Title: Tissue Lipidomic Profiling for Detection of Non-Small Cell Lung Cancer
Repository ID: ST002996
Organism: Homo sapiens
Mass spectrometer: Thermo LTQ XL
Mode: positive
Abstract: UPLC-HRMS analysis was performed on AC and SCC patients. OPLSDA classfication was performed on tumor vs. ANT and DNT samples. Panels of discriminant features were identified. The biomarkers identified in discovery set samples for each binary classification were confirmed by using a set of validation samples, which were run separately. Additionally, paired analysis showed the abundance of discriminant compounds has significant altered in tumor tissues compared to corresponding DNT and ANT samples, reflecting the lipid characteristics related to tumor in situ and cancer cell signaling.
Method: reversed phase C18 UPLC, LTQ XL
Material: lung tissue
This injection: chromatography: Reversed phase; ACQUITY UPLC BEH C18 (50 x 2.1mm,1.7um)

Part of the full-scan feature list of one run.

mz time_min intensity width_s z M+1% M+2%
1345.2485 17.44 6.0e4 7 1 91 78
146.8070 17.44 5.9e4 5 - - -
386.3774 17.44 4.3e4 5 - - -
1324.1884 17.44 3.8e4 6 1 83 -
832.7758 17.44 3.3e4 8 - - -
1020.9540 17.44 3.0e4 4 - - -
102.0908 17.46 2.0e5 163 - - -
1317.2193 17.46 1.9e5 9 1 97 -
666.6174 17.46 6.4e4 10 - - -
197.1945 17.46 5.7e4 4 - - -
1019.9512 17.46 2.7e4 6 - - -
1276.1928 17.46 2.7e4 5 1 123 -
980.8633 17.47 1.7e5 11 1 69 -
1006.8793 17.47 6.1e4 10 1 86 34
1267.2021 17.47 3.1e4 5 1 75 47
860.8064 17.49 1.1e5 6 1 46 18
502.2916 17.49 4.5e4 5 - - -
1291.2046 17.49 4.1e4 8 1 77 -
886.8218 17.49 3.7e4 8 1 53 -
724.5265 17.49 3.4e4 10 1 69 -
1474.0506 17.49 3.4e4 32 1 52 -
106.0958 17.49 2.8e4 7 - - -
916.8317 17.50 1.2e5 8 1 74 -
834.7899 17.50 5.0e4 7 1 63 13
911.8235 17.52 2.6e4 20 - - -
857.7384 17.53 5.9e4 5 1 55 -
918.8477 17.53 5.8e4 7 1 66 15
1032.8938 17.53 2.7e4 14 1 84 -
838.7858 17.55 3.7e4 7 1 58 17
197.1966 17.55 3.2e4 24 - - -
942.8473 17.55 2.6e4 12 1 65 -
910.8206 17.58 4.3e4 11 - - -
100.6501 17.59 1.3e5 3 - - -
909.7869 17.62 9.0e4 8 1 50 19
103.4292 17.62 8.4e4 8 3 34 -
103.5407 17.62 4.6e4 7 - - -
925.7604 17.62 2.7e4 7 1 41 -
103.6530 17.64 6.2e4 7 - - -
121.1198 17.64 2.3e4 10 - - -
100.7618 17.65 1.1e5 7 - - -
